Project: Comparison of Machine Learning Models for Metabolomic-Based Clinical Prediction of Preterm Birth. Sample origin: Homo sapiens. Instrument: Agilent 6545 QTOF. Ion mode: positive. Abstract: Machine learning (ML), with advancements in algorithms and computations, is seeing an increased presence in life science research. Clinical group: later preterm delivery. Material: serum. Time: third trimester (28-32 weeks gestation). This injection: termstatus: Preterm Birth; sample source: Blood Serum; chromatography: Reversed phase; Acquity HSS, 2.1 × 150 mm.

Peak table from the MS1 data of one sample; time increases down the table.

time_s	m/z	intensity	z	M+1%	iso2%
456	459.801	1.5e3	-	-	-
456	150.062	9.3e2	-	-	-
457	239.125	5.8e3	1	11	-
457	148.562	2.4e3	-	-	-
457	637.411	2.0e3	1	33	-
457	199.132	2.0e3	-	-	-
457	405.249	1.7e3	1	22	-
457	136.059	1.3e3	-	-	-
457	139.111	1.3e3	-	-	-
457	593.385	1.1e3	1	39	-
457	255.090	1.1e3	-	-	-
457	91.054	1.0e3	-	-	-
458	304.283	1.6e3	1	22	-
458	288.289	3.5e3	1	19	-
458	289.176	2.0e3	1	16	-
458	185.153	1.8e3	-	-	-
458	332.182	1.3e3	-	-	-
458	369.225	1.2e3	-	-	-
458	391.207	8.7e2	-	-	-
459	367.171	1.7e3	1	21	-
459	409.218	5.0e3	1	18	-
459	244.262	2.3e3	1	17	-
459	421.181	1.3e3	-	-	-
459	335.182	3.8e3	1	21	-
460	133.557	1.5e3	-	-	-
460	172.170	1.2e3	-	-	-
460	231.096	8.9e2	-	-	-
460	249.109	1.4e3	-	-	-
460	286.143	4.5e3	1	19	-
460	505.332	1.7e3	-	-	-
460	491.281	1.0e3	2	47	-
461	277.140	2.2e3	-	-	-
461	98.096	2.2e3	-	-	-
461	89.507	2.6e3	-	-	-
462	333.226	1.8e3	1	20	-
462	186.091	2.7e3	2	22	-
462	229.263	1.2e3	-	-	-
462	147.030	1.1e3	-	-	-
462	289.140	1.5e3	1	21	-
462	469.268	1.1e3	2	47	-
462	285.166	1.0e3	-	-	-
463	228.195	3.7e3	-	-	-
463	240.231	1.6e3	-	-	-
463	181.122	1.5e3	-	-	-
463	365.275	1.5e3	1	32	-
463	203.104	2.1e3	1	16	-
463	267.156	1.3e3	-	-	-
463	279.156	3.1e3	1	17	-
464	285.256	3.7e3	1	19	-
464	132.003	2.5e3	-	-	-
464	411.198	1.5e3	-	-	-
464	231.062	1.4e3	-	-	-
464	268.188	1.2e3	-	-	-
464	519.292	1.2e3	-	-	-
464	241.177	8.7e2	-	-	-
464	297.130	2.5e3	1	13	-
464	395.202	1.0e3	-	-	-
464	253.140	9.0e2	-	-	-
464	397.182	1.4e3	-	-	-
464	383.166	1.4e3	1	22	-
465	237.145	2.4e3	-	-	-
465	423.197	2.1e3	1	24	-
465	184.590	3.9e3	2	19	-
465	281.171	3.1e3	1	15	-
465	164.077	2.3e3	2	19	-
465	383.202	8.9e2	-	-	-
465	208.133	4.8e3	1	12	-
465	333.164	3.1e3	1	15	-
465	180.102	8.9e2	-	-	-
466	327.148	1.3e3	-	-	-
466	329.194	1.3e3	-	-	-
467	441.207	1.5e3	1	24	-
468	289.104	1.0e3	-	-	-
468	255.167	3.9e3	1	13	-
468	363.213	1.0e3	-	-	-
468	297.166	1.4e3	1	21	-
469	244.263	2.6e3	1	15	-
469	394.218	1.3e3	-	-	-
469	214.252	1.1e3	-	-	-
469	61.007	8.9e2	-	-	-
470	235.130	2.7e3	1	15	-
470	172.169	2.1e3	-	-	-
470	313.162	1.3e3	1	22	-
471	455.223	9.7e2	-	-	-
471	304.283	4.7e3	1	16	-
471	405.186	1.2e3	-	-	-
471	180.136	3.1e3	-	-	-
471	293.134	1.1e3	-	-	-
471	122.964	9.7e2	-	-	-
471	286.272	9.6e2	-	-	-
472	461.272	2.4e3	-	-	-
472	253.176	1.6e3	-	-	-
472	351.214	1.2e3	-	-	-
472	391.207	2.7e3	1	19	-
472	443.262	2.7e3	1	25	-
472	250.114	3.6e3	2	27	-
472	335.182	2.4e3	1	25	-
472	247.166	2.0e3	-	-	-
472	623.390	2.0e3	1	27	-
472	257.173	1.1e3	-	-	-
473	251.124	2.2e3	-	-	-
473	178.159	1.1e3	-	-	-
473	209.114	9.5e2	-	-	-
473	393.186	9.2e2	-	-	-
473	411.198	6.9e3	1	17	-
473	536.343	1.1e3	-	-	-
473	214.085	1.1e3	-	-	-
473	377.192	9.7e2	-	-	-
473	389.220	8.8e2	-	-	-
474	337.160	1.5e3	-	-	-
474	667.418	9.9e2	-	-	-
474	579.853	1.4e3	-	-	-
474	557.339	2.5e3	2	59	-
474	295.150	1.8e3	1	18	-
474	601.365	1.6e3	2	67	-
474	486.361	1.3e3	-	-	-
475	579.364	3.0e3	-	-	-
475	442.335	1.5e3	-	-	-
475	554.861	1.1e3	2	60	-
475	398.310	1.0e3	-	-	-
475	530.387	9.6e2	1	28	-
475	359.239	6.1e3	-	-	-
475	322.200	2.5e3	1	23	-
475	532.848	1.2e3	2	57	-
475	510.834	1.1e3	1	24	-
475	343.176	9.9e2	-	-	-
476	535.339	5.0e3	-	-	-
476	513.312	3.1e3	2	51	-
476	367.171	1.6e3	-	-	-
476	302.267	1.7e3	1	19	-
476	448.294	1.6e3	1	19	-
476	535.827	1.5e3	-	-	-
476	101.950	1.4e3	-	-	-
477	309.166	2.1e3	-	-	-
477	171.026	1.2e3	-	-	-
477	488.821	1.2e3	2	55	-
477	315.213	4.4e3	1	19	-
477	633.254	4.2e3	1	31	-
477	258.534	6.0e3	2	29	-
477	150.016	4.3e3	-	-	-
477	150.513	1.4e3	-	-	-
477	180.011	1.3e3	2	32	-
478	238.020	6.3e3	2	26	-
478	219.047	4.9e3	1	12	-
478	178.013	3.5e3	2	22	-
478	179.014	3.3e3	2	34	-
478	180.963	2.8e3	-	-	-
478	347.039	2.7e3	2	44	-
478	129.001	2.1e3	-	-	-
478	158.519	1.7e3	2	30	-
478	491.801	1.6e3	-	-	-
478	469.788	1.6e3	-	-	-
478	236.073	1.6e3	-	-	-
478	459.067	1.1e3	1	32	-
478	360.242	9.6e2	-	-	-
478	162.038	1.3e3	-	-	-
478	321.166	5.1e3	1	14	-
478	278.172	8.9e2	-	-	-
479	469.286	3.1e3	-	-	-
479	292.187	3.9e3	1	16	-
479	224.073	3.0e3	1	13	-
479	286.273	2.6e3	1	14	-
479	447.775	1.4e3	-	-	-
479	466.808	1.4e3	2	45	-
479	385.221	4.9e3	1	18	-
479	247.177	3.4e3	1	14	-
479	425.260	2.8e3	2	39	-
479	270.205	1.6e3	-	-	-
479	298.200	1.2e3	-	-	-
479	402.247	1.1e3	-	-	-
479	289.176	1.0e3	-	-	-
480	367.211	3.4e3	1	18	-
480	325.161	1.7e3	1	20	-
480	444.795	9.9e2	-	-	-
480	423.178	9.4e2	-	-	-
480	212.088	1.9e3	2	20	-
480	379.207	1.5e3	1	20	-
480	172.170	5.5e3	1	11	-
481	294.203	1.1e3	-	-	-
481	323.181	1.1e3	-	-	-
482	277.140	5.1e3	1	16	-
482	205.120	2.1e3	-	-	-
482	249.205	1.2e3	-	-	-
482	183.137	9.1e2	-	-	-
482	251.161	1.4e3	-	-	-
482	273.145	1.0e3	-	-	-
482	381.233	9.2e2	2	49	-
483	397.182	1.9e3	-	-	-
483	369.187	1.1e3	-	-	-
483	413.136	2.2e3	1	23	-
483	247.129	2.0e3	-	-	-
484	225.148	1.4e3	-	-	-
484	275.184	1.9e3	1	16	-
485	84.960	2.3e3	-	-	-
485	141.958	1.5e3	-	-	-
485	223.130	9.1e2	-	-	-
485	476.276	8.8e2	-	-	-
485	249.145	4.2e3	1	16	-
485	209.153	1.9e3	1	17	-
485	332.182	1.2e3	-	-	-
485	261.109	1.2e3	-	-	-
485	289.140	3.1e3	1	16	-
485	505.296	9.9e2	-	-	-
486	353.192	3.4e3	1	16	-
487	307.186	3.3e3	1	18	-
487	311.182	1.8e3	1	17	-
487	199.169	1.3e3	-	-	-
487	417.244	2.0e3	-	-	-
487	461.270	1.5e3	-	-	-
488	286.273	2.0e3	1	18	-
488	445.275	9.4e2	-	-	-
488	403.237	1.5e3	1	24	-
488	267.120	1.3e3	-	-	-
489	265.104	4.5e3	1	13	-
489	330.166	1.1e3	-	-	-
489	347.218	9.5e2	-	-	-
489	156.578	8.7e2	-	-	-
490	233.114	5.4e3	1	12	-
490	302.304	2.1e3	1	20	-
490	337.161	1.2e3	-	-	-
491	401.249	1.0e3	-	-	-
491	393.187	9.9e2	-	-	-
492	391.208	2.7e3	1	19	-
492	397.218	1.2e3	-	-	-
492	630.887	1.0e3	2	39	-
492	652.398	8.9e2	-	-	-
492	353.156	7.4e3	1	17	-
492	472.301	6.7e3	1	24	-
492	379.207	1.9e3	1	21	-
492	373.218	1.7e3	-	-	-
492	140.068	1.7e3	-	-	-
492	244.637	1.3e3	2	43	-
492	347.265	1.1e3	-	-	-
492	280.099	9.0e2	-	-	-
493	414.298	3.3e3	1	24	-
493	450.320	3.1e3	1	25	-
493	432.309	2.8e3	1	28	-
493	265.147	1.6e3	-	-	-
493	285.065	9.3e2	-	-	-
493	157.083	1.3e3	-	-	-
493	219.135	8.8e2	-	-	-
493	357.223	8.7e2	-	-	-
493	263.161	6.7e3	1	14	-
493	439.192	1.2e3	1	20	-
494	240.120	3.0e3	1	12	-
494	255.098	1.4e3	-	-	-
494	630.385	1.3e3	-	-	-
494	541.296	8.7e2	-	-	-
494	233.151	5.0e3	1	12	-
494	608.372	1.8e3	2	58	-
495	309.130	6.4e3	1	20	-
495	563.374	1.1e3	-	-	-
495	586.861	1.1e3	2	45	-
495	248.162	1.7e3	-	-	-
495	418.252	1.1e3	-	-	-
495	176.142	9.0e2	-	-	-
495	135.056	8.8e2	-	-	-
495	253.140	4.5e3	1	16	-
495	275.122	3.4e3	1	11	-
495	155.570	2.2e3	2	22	-
495	199.169	1.3e3	-	-	-
496	213.148	3.0e3	1	12	-
496	269.106	8.7e2	-	-	-
496	387.179	5.1e3	1	20	6
496	404.205	3.9e3	-	-	-
496	425.134	2.6e3	1	26	-
496	586.359	2.0e3	-	-	-
497	564.346	2.4e3	2	52	-
497	189.090	1.5e3	-	-	-
497	96.960	1.1e3	-	-	-
497	207.135	3.0e3	1	16	-
497	542.333	2.6e3	-	-	-
498	405.187	2.5e3	1	18	-
498	469.239	2.3e3	1	22	-
498	374.226	1.4e3	-	-	-
498	396.239	1.3e3	2	48	-
498	561.868	1.1e3	-	-	-
498	539.855	1.0e3	2	63	-
498	335.182	5.0e3	1	17	-
498	191.598	3.8e3	2	28	-
498	349.161	1.0e3	-	-	-
498	347.180	3.7e3	1	17	-
498	171.085	2.8e3	2	16	-
498	262.177	1.8e3	-	-	-
498	341.165	1.5e3	1	23	-
499	520.822	1.2e3	-	-	-
499	517.842	1.1e3	2	53	-
499	309.166	1.5e3	-	-	-
499	542.835	1.3e3	2	45	-
500	341.191	9.8e2	-	-	-
500	520.320	2.5e3	-	-	-
500	280.188	1.8e3	-	-	-
500	393.187	1.8e3	1	21	-
500	126.075	1.2e3	-	-	-
500	681.436	1.9e3	-	-	-
500	498.809	1.2e3	2	36	-
501	160.956	9.4e2	-	-	-
501	158.962	6.0e3	-	-	-
501	309.130	4.7e3	-	-	-
501	498.307	2.4e3	1	19	-
501	142.976	1.1e3	-	-	-
502	254.120	5.5e3	1	18	-
502	125.986	3.8e3	-	-	-
502	495.829	9.0e2	2	57	-
502	637.411	3.3e3	-	-	-
502	279.192	1.4e3	-	-	-
503	255.156	3.8e3	1	15	-
503	204.090	1.9e3	2	26	-
503	225.148	1.7e3	-	-	-
503	341.120	1.1e3	-	-	-
503	333.166	4.0e3	1	16	-
503	351.215	1.8e3	-	-	-
503	386.252	1.6e3	1	26	-
503	381.150	1.2e3	-	-	-
504	476.294	2.3e3	2	49	-
504	594.388	1.3e3	-	-	-
504	638.414	9.1e2	-	-	-
504	251.162	1.6e3	-	-	-
504	588.429	1.1e3	-	-	-
504	472.302	4.5e3	1	23	-
504	414.298	1.8e3	1	28	-
504	432.309	1.1e3	1	28	-
505	450.320	4.1e3	1	28	-
505	181.038	1.3e3	-	-	-
505	307.048	4.6e3	1	13	-
505	242.069	2.6e3	2	25	-
505	137.522	2.3e3	-	-	-
505	172.052	1.5e3	-	-	-
505	324.037	1.0e3	-	-	-
505	269.171	5.2e3	1	15	-
505	467.166	4.5e3	1	25	-
505	593.385	4.5e3	-	-	-
505	531.218	1.8e3	1	30	-
505	114.502	1.8e3	-	-	-
505	121.028	1.5e3	-	-	-
505	340.022	9.0e2	-	-	-
506	275.161	2.3e3	-	-	-
506	454.281	1.6e3	2	50	-
506	93.989	1.5e3	-	-	-
506	549.359	7.2e3	1	21	5
507	209.117	1.7e3	-	-	-
507	251.127	2.7e3	1	16	-
507	544.403	1.7e3	-	-	-
507	174.560	1.2e3	-	-	-
507	379.207	1.2e3	1	28	-
507	407.202	1.7e3	-	-	-
507	275.088	1.1e3	-	-	-
508	381.222	1.1e3	-	-	-
508	437.192	6.4e3	1	19	-
508	349.161	9.2e2	-	-	-
508	500.377	2.0e3	1	25	-
509	417.247	1.6e3	-	-	-
509	432.268	1.3e3	2	51	-
509	323.145	1.2e3	-	-	-
509	399.236	9.3e2	-	-	-
509	313.176	8.9e2	-	-	-
509	434.273	9.0e2	-	-	-
509	281.171	3.5e3	1	14	-
509	228.101	2.0e3	2	23	-
510	411.197	2.8e3	-	-	-
510	229.142	1.3e3	-	-	-
510	332.314	1.8e3	1	20	-
511	456.351	2.0e3	-	-	-
511	462.310	2.0e3	1	20	-
511	171.138	1.5e3	-	-	-
512	363.176	6.7e3	1	13	-
512	345.202	2.2e3	1	22	-
512	153.127	1.7e3	-	-	-
512	279.156	1.5e3	-	-	-
512	295.187	9.5e2	-	-	-
512	213.096	4.8e3	2	21	-
512	209.153	4.5e3	1	15	-
512	231.135	2.3e3	1	17	-
512	404.262	2.1e3	1	25	-
512	326.195	1.5e3	-	-	-
512	317.171	9.4e2	1	30	-
513	483.255	4.7e3	1	24	-
513	233.609	2.1e3	2	23	-
513	335.218	1.6e3	1	27	-
513	431.200	1.2e3	1	26	-
513	425.184	1.1e3	1	27	-
513	659.406	9.3e2	-	-	-
513	284.221	2.2e3	1	18	-
513	121.089	2.1e3	-	-	-
513	306.203	6.6e3	1	14	-
514	122.096	2.1e3	-	-	-
514	297.175	1.2e3	-	-	-
514	303.156	1.3e3	-	-	-
514	319.187	1.3e3	-	-	-
515	199.169	1.2e3	-	-	-
515	491.298	1.1e3	2	52	-
516	186.185	4.3e3	1	11	-
516	321.166	9.9e2	-	-	-
516	415.210	1.7e3	1	26	-
516	185.153	1.1e3	-	-	-
516	207.135	2.2e3	1	20	-
516	615.380	1.4e3	2	61	-
517	128.951	2.2e3	-	-	-
517	167.142	9.9e2	-	-	-
517	323.145	7.1e3	1	16	-
